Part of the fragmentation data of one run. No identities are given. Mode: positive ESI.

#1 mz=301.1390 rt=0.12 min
[136.002,5]
[182.130,12]
[182.139,5]
[236.874,12]
[254.885,16]
[301.139,100]

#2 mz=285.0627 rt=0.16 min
[141.021,14]
[159.031,19]
[185.010,44]
[192.909,16]
[193.084,8]
[202.895,6]
[203.021,100]
[206.019,7]
[210.920,10]
[220.904,69]
[221.031,30]
[225.126,7]
[225.911,6]
[226.036,8]
[233.898,18]
[238.876,7]
[238.914,17]
[242.770,6]
[257.067,42]
[261.892,10]
[267.172,8]
[285.061,29]

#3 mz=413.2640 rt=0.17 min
[128.826,3]
[148.024,11]
[148.029,9]
[148.035,27]
[148.041,10]
[148.046,12]
[180.909,6]
[196.995,7]
[228.009,7]
[232.082,4]
[233.848,7]
[268.222,7]
[277.861,7]
[287.060,7]
[301.138,19]
[306.073,6]
[310.016,7]
[356.866,8]
[386.970,6]
[413.262,100]

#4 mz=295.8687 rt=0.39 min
[148.026,11]
[148.032,13]
[148.039,16]
[148.045,14]
[170.001,16]
[198.852,27]
[208.882,15]
[211.027,27]
[216.863,13]
[216.889,39]
[226.847,10]
[226.892,10]
[231.897,21]
[234.899,24]
[244.858,53]
[244.883,40]
[254.842,41]
[254.879,12]
[272.853,100]
[272.877,19]
[273.027,47]
[273.076,18]

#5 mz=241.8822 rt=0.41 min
[128.998,6]
[131.973,66]
[133.988,6]
[138.983,52]
[148.027,8]
[148.033,12]
[148.040,10]
[148.047,8]
[149.983,20]
[154.978,74]
[156.993,100]
[159.968,35]
[172.988,41]
[175.004,68]
[177.978,30]
[190.999,8]
[198.019,70]
[200.983,10]
[208.882,9]
[218.887,7]
[218.993,54]
[237.004,6]

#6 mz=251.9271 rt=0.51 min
[143.054,10]
[144.055,14]
[162.066,14]
[167.071,16]
[177.932,12]
[185.081,10]
[187.043,26]
[188.045,100]
[195.943,11]
[200.926,14]
[205.054,26]
[205.895,43]
[205.927,32]
[206.055,100]
[210.059,11]
[211.061,68]
[223.905,21]
[223.938,17]
[228.911,82]
[228.921,40]
[228.942,16]
[229.072,25]

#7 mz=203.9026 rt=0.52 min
[148.035,4]
[153.014,21]
[154.994,4]
[171.025,37]
[173.004,11]
[181.009,100]
[182.988,20]

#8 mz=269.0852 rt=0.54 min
[143.054,12]
[161.064,8]
[166.987,7]
[171.049,10]
[176.931,14]
[187.043,20]
[194.942,14]
[194.982,24]
[195.085,5]
[197.100,9]
[204.926,24]
[204.965,16]
[205.054,18]
[215.038,9]
[221.980,11]
[222.937,18]
[222.976,100]
[233.048,5]
[241.090,16]
[245.991,7]
[259.100,7]
[269.085,27]

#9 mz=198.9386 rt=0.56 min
[125.001,66]
[129.978,6]
[130.016,100]
[134.998,93]
[135.079,5]
[139.074,5]
[148.017,13]
[148.026,15]
[153.008,62]
[153.031,20]
[157.973,4]
[158.001,70]
[158.013,46]
[158.028,6]
[158.064,4]
[176.012,50]
[176.024,47]
[181.029,7]

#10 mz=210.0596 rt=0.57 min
[125.044,4]
[128.018,14]
[136.044,7]
[141.038,13]
[143.054,36]
[145.983,4]
[145.991,5]
[146.029,56]
[159.049,7]
[161.064,22]
[162.992,5]
[163.993,24]
[164.039,12]
[166.070,14]
[169.033,7]
[169.044,4]
[184.080,11]
[187.009,4]
[187.017,3]
[187.043,100]
[205.054,96]
[210.059,24]

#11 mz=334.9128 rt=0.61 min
[120.990,8]
[137.105,9]
[139.056,10]
[150.992,10]
[152.151,10]
[167.079,30]
[192.118,10]
[198.955,100]
[220.932,28]
[245.236,22]
[262.037,17]
[267.154,18]
[283.333,16]
[299.168,30]
[311.722,21]
[318.163,21]

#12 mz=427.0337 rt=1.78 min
[212.053,2]
[213.085,1]
[223.106,1]
[239.100,1]
[241.116,2]
[244.079,2]
[251.100,1]
[253.116,1]
[257.075,1]
[269.111,33]
[271.126,15]
[283.126,2]
[285.105,3]
[299.121,5]
[300.129,2]
[427.033,100]

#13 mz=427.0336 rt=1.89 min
[212.053,1]
[213.085,2]
[223.105,1]
[239.100,1]
[241.116,2]
[244.079,2]
[253.116,2]
[257.075,2]
[269.111,34]
[271.126,15]
[283.126,1]
[285.106,2]
[299.121,5]
[300.129,2]
[363.103,1]
[391.105,1]
[409.119,2]
[427.033,100]

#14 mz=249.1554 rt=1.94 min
[163.085,1]
[164.093,1]
[186.090,1]
[186.126,1]
[187.085,1]
[188.093,2]
[188.141,2]
[189.100,5]
[202.121,1]
[203.080,1]
[203.116,8]
[203.152,1]
[204.100,1]
[205.132,3]
[207.111,1]
[214.121,3]
[217.095,3]
[221.127,1]
[231.074,2]
[231.111,10]
[231.147,22]
[249.155,100]

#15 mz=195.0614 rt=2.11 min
[121.064,3]
[133.085,4]
[135.079,4]
[135.098,6]
[138.065,100]
[149.095,3]
[149.106,3]
[163.093,10]
[177.064,5]
[177.101,22]
[195.063,13]

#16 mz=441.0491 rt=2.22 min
[223.106,2]
[226.069,2]
[227.100,1]
[237.085,1]
[241.116,1]
[251.101,1]
[253.116,1]
[258.095,2]
[265.116,1]
[267.132,1]
[271.090,2]
[283.126,31]
[285.142,16]
[297.142,2]
[299.121,3]
[313.137,5]
[314.145,2]
[426.025,1]
[441.048,100]

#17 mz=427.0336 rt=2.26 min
[212.054,2]
[213.086,1]
[223.105,1]
[239.100,1]
[241.116,2]
[244.079,2]
[251.100,1]
[253.116,2]
[257.075,1]
[269.111,31]
[271.126,15]
[283.127,1]
[285.106,3]
[299.121,6]
[300.129,2]
[345.093,1]
[363.101,1]
[381.116,1]
[391.101,2]
[409.113,2]
[409.157,1]
[427.033,100]

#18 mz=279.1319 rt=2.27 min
[122.070,2]
[124.075,4]
[149.022,72]
[165.112,5]
[173.094,2]
[190.121,2]
[201.100,3]
[205.095,3]
[216.100,3]
[218.116,3]
[219.111,6]
[233.126,9]
[234.110,3]
[235.141,4]
[243.111,3]
[247.105,9]
[261.049,3]
[261.085,5]
[261.121,32]
[261.156,5]
[262.105,5]
[279.130,100]

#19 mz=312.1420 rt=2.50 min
[137.059,27]
[138.090,8]
[175.110,9]
[179.069,27]
[203.105,16]
[205.121,31]
[206.079,8]
[220.094,11]
[234.111,10]
[248.089,10]
[248.125,13]
[250.105,10]
[252.120,17]
[266.100,11]
[266.136,21]
[276.120,11]
[280.114,8]
[294.094,21]
[294.131,32]
[294.149,11]
[294.168,12]
[312.139,100]

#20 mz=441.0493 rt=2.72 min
[223.106,2]
[226.069,2]
[227.101,1]
[241.116,1]
[251.101,1]
[253.116,2]
[258.095,2]
[265.116,1]
[267.132,2]
[271.091,2]
[283.126,29]
[285.142,16]
[297.142,2]
[299.121,3]
[313.137,6]
[314.145,2]
[377.121,1]
[405.116,1]
[423.132,2]
[441.048,100]

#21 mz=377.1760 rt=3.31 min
[185.094,2]
[227.104,3]
[229.120,2]
[239.104,2]
[253.084,2]
[253.120,3]
[257.115,2]
[267.100,2]
[285.108,3]
[313.102,3]
[313.138,3]
[331.115,3]
[331.153,2]
[336.106,2]
[336.139,4]
[345.106,3]
[345.142,8]
[359.111,4]
[359.120,5]
[359.157,7]
[360.140,2]
[377.172,100]

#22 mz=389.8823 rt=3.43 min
[245.951,77]
[291.121,3]
[309.094,5]
[327.105,4]
[337.126,5]
[349.083,3]
[349.124,6]
[355.099,6]
[355.136,7]
[372.143,4]
[372.855,100]
[389.882,6]

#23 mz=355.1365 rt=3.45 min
[173.094,47]
[175.074,44]
[175.110,43]
[189.089,61]
[203.105,73]
[205.084,39]
[217.084,68]
[217.120,53]
[231.100,81]
[245.078,39]
[245.115,73]
[249.110,52]
[259.094,70]
[273.109,86]
[277.104,81]
[291.119,100]
[309.128,67]
[319.114,95]
[323.125,51]
[337.125,97]
[337.140,55]
[338.120,57]

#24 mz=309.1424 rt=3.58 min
[120.080,13]
[147.079,9]
[161.095,10]
[175.110,11]
[180.100,11]
[189.089,15]
[203.105,19]
[217.085,9]
[217.120,11]
[231.100,13]
[245.114,15]
[249.108,10]
[249.122,10]
[263.126,11]
[263.139,9]
[273.108,9]
[277.115,21]
[277.152,15]
[291.120,10]
[291.135,16]
[292.115,12]
[309.144,100]

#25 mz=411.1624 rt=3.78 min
[227.105,39]
[255.099,40]
[269.115,46]
[273.109,50]
[287.125,56]
[301.104,46]
[301.141,39]
[315.119,54]
[319.113,42]
[329.135,69]
[333.093,51]
[333.131,46]
[347.107,48]
[347.145,87]
[357.130,41]
[365.119,50]
[375.140,89]
[379.146,63]
[393.116,68]
[393.154,100]
[394.150,38]
[411.161,90]

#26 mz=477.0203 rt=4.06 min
[150.066,11]
[276.969,88]
[371.148,5]
[395.146,7]
[399.106,4]
[399.145,6]
[413.121,5]
[413.157,9]
[417.154,5]
[427.138,5]
[431.167,7]
[436.123,6]
[436.159,9]
[441.117,5]
[441.152,11]
[441.189,5]
[445.114,7]
[445.155,12]
[459.126,12]
[459.165,24]
[459.205,6]
[477.019,100]

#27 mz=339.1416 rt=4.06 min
[159.079,47]
[173.095,57]
[177.089,43]
[187.110,43]
[189.089,43]
[201.089,49]
[205.120,43]
[215.105,81]
[219.100,57]
[229.120,55]
[233.115,73]
[243.099,61]
[247.094,43]
[247.130,51]
[257.115,48]
[261.109,94]
[275.125,94]
[279.120,49]
[293.135,73]
[303.120,67]
[307.129,72]
[321.128,100]

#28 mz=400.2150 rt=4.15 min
[161.079,58]
[249.131,18]
[287.125,17]
[291.120,19]
[305.099,27]
[305.135,19]
[319.115,25]
[319.151,20]
[322.126,16]
[323.110,17]
[333.094,19]
[337.125,37]
[347.110,19]
[347.146,29]
[351.104,23]
[365.120,61]
[365.156,47]
[368.130,25]
[382.147,28]
[383.131,45]
[383.166,33]
[400.211,100]

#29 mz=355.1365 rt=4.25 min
[141.090,48]
[189.089,31]
[203.105,32]
[217.084,38]
[231.100,49]
[245.079,27]
[245.115,30]
[249.110,30]
[259.094,39]
[263.089,26]
[273.110,24]
[277.104,54]
[291.120,51]
[295.113,26]
[305.099,36]
[309.130,29]
[311.231,26]
[319.115,33]
[319.151,28]
[323.106,24]
[337.124,53]
[355.133,100]

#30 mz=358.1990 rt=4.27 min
[148.111,45]
[235.094,3]
[245.115,2]
[249.110,2]
[263.089,4]
[277.104,3]
[281.099,3]
[291.084,2]
[291.121,3]
[295.115,5]
[295.151,2]
[305.100,3]
[305.136,3]
[309.095,4]
[317.132,3]
[323.110,7]
[323.146,6]
[326.122,4]
[326.174,2]
[341.120,7]
[341.157,3]
[358.198,100]

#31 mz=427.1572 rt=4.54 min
[243.099,39]
[261.110,37]
[271.094,40]
[285.109,37]
[289.104,45]
[303.120,66]
[317.099,40]
[317.135,35]
[331.115,64]
[331.151,34]
[335.108,35]
[345.131,45]
[349.124,67]
[359.109,40]
[363.140,59]
[377.119,70]
[381.150,40]
[391.135,63]
[391.169,38]
[395.130,42]
[409.146,80]
[427.153,100]

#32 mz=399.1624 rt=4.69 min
[215.105,67]
[229.084,53]
[229.120,56]
[243.099,62]
[257.115,65]
[261.110,73]
[271.094,52]
[275.089,55]
[275.126,81]
[279.120,54]
[285.110,53]
[289.104,75]
[303.120,100]
[321.095,59]
[321.130,90]
[331.115,60]
[335.108,56]
[335.144,74]
[349.125,83]
[363.140,74]
[381.150,86]
[382.153,54]

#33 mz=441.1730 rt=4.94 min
[257.115,38]
[271.094,41]
[285.110,65]
[299.125,57]
[303.120,52]
[313.105,39]
[317.136,59]
[327.120,52]
[331.115,58]
[345.130,92]
[349.124,48]
[359.146,40]
[363.141,76]
[373.125,47]
[377.157,62]
[391.136,100]
[405.151,74]
[406.154,41]
[409.147,38]
[423.162,94]
[424.163,40]
[441.169,98]

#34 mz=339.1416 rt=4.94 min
[173.095,27]
[187.110,23]
[191.105,22]
[201.089,32]
[215.105,35]
[219.100,30]
[229.084,20]
[233.115,38]
[243.099,28]
[247.094,25]
[247.131,20]
[261.110,46]
[275.125,32]
[279.120,33]
[289.104,26]
[293.136,28]
[303.120,21]
[303.156,20]
[307.113,24]
[321.130,45]
[321.166,22]
[339.139,100]

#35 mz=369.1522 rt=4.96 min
[189.089,31]
[203.105,39]
[213.089,30]
[217.084,35]
[217.120,37]
[231.099,64]
[245.115,65]
[259.094,50]
[259.130,29]
[263.125,40]
[273.110,64]
[277.102,35]
[287.125,32]
[291.120,81]
[305.136,57]
[319.115,60]
[323.146,33]
[333.130,41]
[333.167,31]
[337.122,37]
[351.140,81]
[369.148,100]

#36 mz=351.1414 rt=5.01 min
[168.046,18]
[199.110,14]
[203.105,15]
[213.089,16]
[217.120,13]
[227.105,19]
[231.099,19]
[241.120,14]
[245.115,24]
[255.099,14]
[259.094,14]
[259.130,19]
[273.109,27]
[287.125,19]
[287.162,16]
[291.119,21]
[305.135,24]
[315.120,13]
[315.156,20]
[333.130,32]
[333.166,24]
[351.139,100]

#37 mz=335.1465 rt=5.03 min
[157.100,13]
[159.115,11]
[171.115,11]
[173.095,13]
[183.115,11]
[187.110,16]
[201.089,14]
[211.110,16]
[215.105,22]
[229.084,12]
[229.120,29]
[243.099,15]
[243.135,18]
[257.114,26]
[271.130,24]
[271.167,12]
[275.124,22]
[289.141,28]
[299.125,18]
[317.135,39]
[317.170,21]
[335.143,100]

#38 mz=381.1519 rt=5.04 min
[215.105,17]
[229.120,16]
[243.099,16]
[257.115,19]
[261.110,12]
[271.130,13]
[275.125,15]
[285.109,18]
[289.104,12]
[289.141,13]
[303.120,28]
[317.135,24]
[317.171,13]
[321.129,18]
[331.115,16]
[335.146,23]
[345.130,16]
[345.167,18]
[349.122,17]
[363.140,33]
[363.177,16]
[381.148,100]

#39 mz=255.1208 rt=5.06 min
[121.064,37]
[121.100,10]
[135.043,10]
[135.079,76]
[149.058,73]
[149.095,22]
[153.053,10]
[153.090,12]
[163.074,76]
[167.105,9]
[177.089,50]
[181.084,40]
[191.068,21]
[191.105,10]
[195.063,10]
[195.100,55]
[205.084,18]
[209.115,15]
[223.094,100]
[237.110,18]
[237.147,10]
[255.118,88]

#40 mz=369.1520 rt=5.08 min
[189.089,43]
[203.105,57]
[213.089,40]
[217.084,46]
[217.120,44]
[231.100,76]
[245.115,92]
[249.110,44]
[259.094,61]
[259.130,44]
[263.125,56]
[273.110,73]
[277.104,56]
[291.120,91]
[305.136,71]
[319.115,85]
[323.144,49]
[333.130,50]
[333.166,42]
[337.123,56]
[351.140,81]
[369.147,100]

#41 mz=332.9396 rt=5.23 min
[220.981,14]
[222.979,13]
[289.897,4]
[301.897,100]
[315.155,5]
[332.939,6]

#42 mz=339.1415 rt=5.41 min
[173.094,30]
[187.110,23]
[191.105,24]
[201.089,37]
[205.084,25]
[215.105,38]
[219.100,38]
[229.084,26]
[233.115,43]
[243.099,34]
[247.094,34]
[247.130,24]
[261.110,56]
[275.126,29]
[279.120,35]
[289.104,30]
[293.135,33]
[303.156,25]
[307.114,32]
[321.130,54]
[321.166,42]
[339.139,100]

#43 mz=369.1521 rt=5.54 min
[189.089,52]
[203.105,51]
[213.089,42]
[217.084,47]
[217.120,44]
[231.099,84]
[245.115,79]
[249.110,47]
[259.094,70]
[263.125,56]
[273.110,67]
[277.105,59]
[277.141,41]
[291.120,92]
[305.135,44]
[309.129,50]
[319.115,74]
[323.146,50]
[333.130,41]
[337.125,70]
[351.140,72]
[369.148,100]

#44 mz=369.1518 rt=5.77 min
[189.089,45]
[203.105,60]
[213.089,41]
[217.084,48]
[217.120,49]
[231.100,78]
[245.115,79]
[249.110,41]
[259.095,61]
[263.126,59]
[273.110,73]
[273.146,51]
[277.104,52]
[291.120,100]
[305.135,41]
[309.129,50]
[319.115,69]
[319.151,41]
[323.145,40]
[333.166,40]
[337.125,48]
[351.139,54]

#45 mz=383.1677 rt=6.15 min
[185.094,34]
[189.089,34]
[199.110,37]
[203.105,37]
[217.120,48]
[227.105,38]
[231.100,52]
[245.115,78]
[252.042,38]
[259.131,55]
[263.125,39]
[273.110,71]
[277.141,36]
[287.125,60]
[291.120,51]
[305.136,88]
[319.151,40]
[323.144,46]
[333.130,60]
[351.140,73]
[365.156,52]
[383.164,100]

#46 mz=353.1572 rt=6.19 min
[173.094,14]
[187.110,16]
[201.089,14]
[215.105,22]
[219.100,15]
[229.120,20]
[233.115,20]
[243.099,19]
[247.094,13]
[247.131,17]
[257.115,17]
[261.110,25]
[275.125,31]
[289.141,15]
[293.135,24]
[303.120,20]
[303.156,13]
[307.150,17]
[321.130,24]
[335.146,27]
[335.182,20]
[353.154,100]

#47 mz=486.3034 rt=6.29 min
[123.116,11]
[244.152,100]
[317.136,5]
[331.152,5]
[359.147,6]
[373.161,8]
[391.172,7]
[405.152,5]
[409.146,7]
[419.131,5]
[419.167,11]
[433.182,7]
[437.141,10]
[437.178,11]
[445.144,11]
[445.181,13]
[451.157,9]
[451.193,15]
[451.230,7]
[469.166,6]
[469.205,7]
[486.303,98]

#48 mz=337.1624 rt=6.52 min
[189.089,10]
[199.110,11]
[203.105,10]
[213.125,11]
[217.084,11]
[217.120,14]
[231.136,18]
[241.120,12]
[245.115,14]
[245.151,12]
[259.131,26]
[273.076,14]
[273.146,18]
[277.105,11]
[277.141,17]
[287.125,14]
[291.157,17]
[301.141,11]
[305.135,16]
[319.151,26]
[319.187,11]
[337.160,100]

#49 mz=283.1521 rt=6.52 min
[123.079,26]
[131.084,16]
[135.079,18]
[145.100,21]
[149.095,30]
[159.115,13]
[163.074,16]
[163.110,22]
[173.095,21]
[177.089,52]
[179.105,53]
[191.105,44]
[195.100,13]
[205.120,31]
[209.115,25]
[219.100,37]
[223.095,15]
[223.131,100]
[233.115,21]
[251.126,65]
[265.141,17]
[283.150,68]

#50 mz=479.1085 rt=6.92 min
[251.123,26]
[341.135,14]
[355.150,12]
[369.167,14]
[383.145,12]
[383.182,15]
[387.141,13]
[387.176,12]
[401.157,18]
[401.191,20]
[415.208,13]
[429.151,20]
[429.187,20]
[433.185,12]
[443.167,12]
[443.204,16]
[447.161,30]
[447.198,21]
[461.177,24]
[461.214,28]
[461.251,12]
[479.108,100]

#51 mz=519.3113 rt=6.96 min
[447.289,32]
[487.192,1]
[501.209,1]
[501.241,1]
[519.310,100]

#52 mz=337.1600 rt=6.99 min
[157.100,6]
[171.115,6]
[199.110,6]
[203.105,6]
[217.120,8]
[227.105,5]
[231.100,5]
[231.136,9]
[241.120,5]
[245.115,9]
[259.131,11]
[273.097,9]
[273.147,5]
[277.141,8]
[287.125,8]
[291.156,6]
[296.114,7]
[305.134,8]
[305.172,5]
[319.151,10]
[319.187,7]
[337.159,100]

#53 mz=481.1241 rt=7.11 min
[127.038,4]
[131.084,6]
[133.100,6]
[143.084,3]
[145.100,9]
[147.115,4]
[157.100,4]
[159.115,9]
[161.095,4]
[171.115,7]
[173.131,4]
[175.110,3]
[187.110,4]
[237.162,4]
[255.172,4]
[287.198,9]
[371.146,4]
[403.171,4]
[431.165,4]
[449.175,5]
[463.193,5]
[481.122,100]

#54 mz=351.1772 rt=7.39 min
[203.105,3]
[213.125,4]
[217.120,3]
[231.100,3]
[231.136,3]
[241.120,3]
[245.115,4]
[245.152,4]
[255.136,4]
[259.131,4]
[273.146,8]
[277.141,3]
[287.198,5]
[291.156,5]
[301.141,4]
[305.172,3]
[315.157,3]
[315.192,4]
[319.151,5]
[333.167,7]
[333.201,3]
[351.175,100]

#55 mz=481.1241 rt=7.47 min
[133.100,22]
[179.105,20]
[283.130,20]
[301.141,23]
[311.125,25]
[329.136,22]
[343.150,27]
[371.145,26]
[385.161,27]
[389.156,35]
[403.173,29]
[407.167,20]
[413.193,26]
[417.189,20]
[421.183,24]
[431.167,37]
[431.203,21]
[445.220,20]
[449.177,39]
[463.191,31]
[463.231,23]
[481.123,100]

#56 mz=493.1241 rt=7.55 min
[131.084,7]
[133.100,9]
[135.079,6]
[143.084,7]
[145.100,6]
[148.033,6]
[157.100,6]
[171.115,7]
[177.090,7]
[211.146,7]
[285.182,7]
[355.150,6]
[415.173,7]
[433.182,7]
[443.167,6]
[443.203,7]
[457.219,7]
[461.176,11]
[461.213,7]
[475.194,10]
[475.229,9]
[493.123,100]

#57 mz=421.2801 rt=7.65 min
[142.025,5]
[262.251,100]
[269.151,4]
[271.280,5]
[280.261,17]
[288.287,13]
[289.291,47]
[297.146,5]
[343.151,6]
[343.188,6]
[357.166,5]
[360.227,5]
[361.160,5]
[371.144,4]
[371.182,5]
[375.213,5]
[385.196,4]
[389.156,7]
[389.190,5]
[403.174,6]
[403.208,8]
[421.279,4]

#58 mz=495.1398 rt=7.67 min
[121.100,4]
[131.084,7]
[133.067,7]
[133.100,5]
[135.079,5]
[145.100,11]
[159.115,10]
[161.094,4]
[171.115,7]
[187.110,5]
[219.136,4]
[287.198,9]
[325.141,4]
[357.167,4]
[385.162,5]
[403.172,6]
[417.188,6]
[445.183,6]
[463.192,8]
[477.204,7]
[477.250,5]
[495.139,100]

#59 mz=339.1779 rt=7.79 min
[175.110,32]
[187.110,36]
[191.105,33]
[201.126,36]
[205.084,36]
[215.105,33]
[219.099,33]
[219.136,53]
[229.120,45]
[233.079,63]
[233.151,42]
[243.135,38]
[247.131,44]
[261.146,87]
[275.125,41]
[279.157,33]
[289.141,56]
[289.177,42]
[307.152,88]
[321.166,50]
[321.202,35]
[339.173,100]

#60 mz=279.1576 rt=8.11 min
[131.084,3]
[145.100,5]
[149.022,64]
[159.079,3]
[159.115,9]
[163.074,3]
[163.110,4]
[173.095,3]
[173.131,5]
[177.126,4]
[187.110,5]
[191.105,3]
[201.125,7]
[205.120,6]
[219.100,4]
[219.136,13]
[229.120,3]
[233.152,4]
[247.131,22]
[261.146,6]
[261.182,4]
[279.154,100]

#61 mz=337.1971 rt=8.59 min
[133.100,5]
[145.100,4]
[148.035,4]
[157.100,4]
[159.116,4]
[171.115,4]
[217.121,4]
[231.136,5]
[245.115,4]
[245.151,6]
[249.180,5]
[259.131,5]
[259.167,7]
[277.141,4]
[277.177,6]
[287.161,6]
[291.191,4]
[305.173,9]
[305.220,10]
[319.186,10]
[319.222,4]
[337.196,100]

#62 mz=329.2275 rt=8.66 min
[121.100,9]
[133.100,9]
[145.100,10]
[149.095,7]
[157.100,8]
[159.116,8]
[183.115,8]
[209.131,10]
[223.146,9]
[225.162,9]
[227.105,8]
[251.141,11]
[255.135,9]
[261.182,17]
[268.261,13]
[269.151,18]
[279.193,12]
[283.167,12]
[297.146,9]
[311.162,18]
[311.199,9]
[329.227,100]

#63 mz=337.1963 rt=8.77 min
[121.100,5]
[123.079,5]
[133.100,5]
[145.100,4]
[149.131,5]
[161.131,5]
[171.115,4]
[185.131,5]
[199.111,4]
[203.105,4]
[231.136,4]
[245.116,4]
[245.151,6]
[259.167,6]
[277.141,4]
[277.177,5]
[287.161,5]
[305.135,4]
[305.172,7]
[319.186,5]
[319.224,4]
[337.196,100]

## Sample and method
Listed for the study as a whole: Synechococcus, environmental samples
Instrument: Orbitrap Fusion
Preparation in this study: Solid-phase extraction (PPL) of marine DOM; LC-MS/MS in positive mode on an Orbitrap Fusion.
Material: algal extract diluted in marine DOM
Method: positive mode MS2, Orbitrap Fusion
Dataset: DOM Interlab-LCMS 2021 - lab20
Tags: DOM, Inter-Lab study
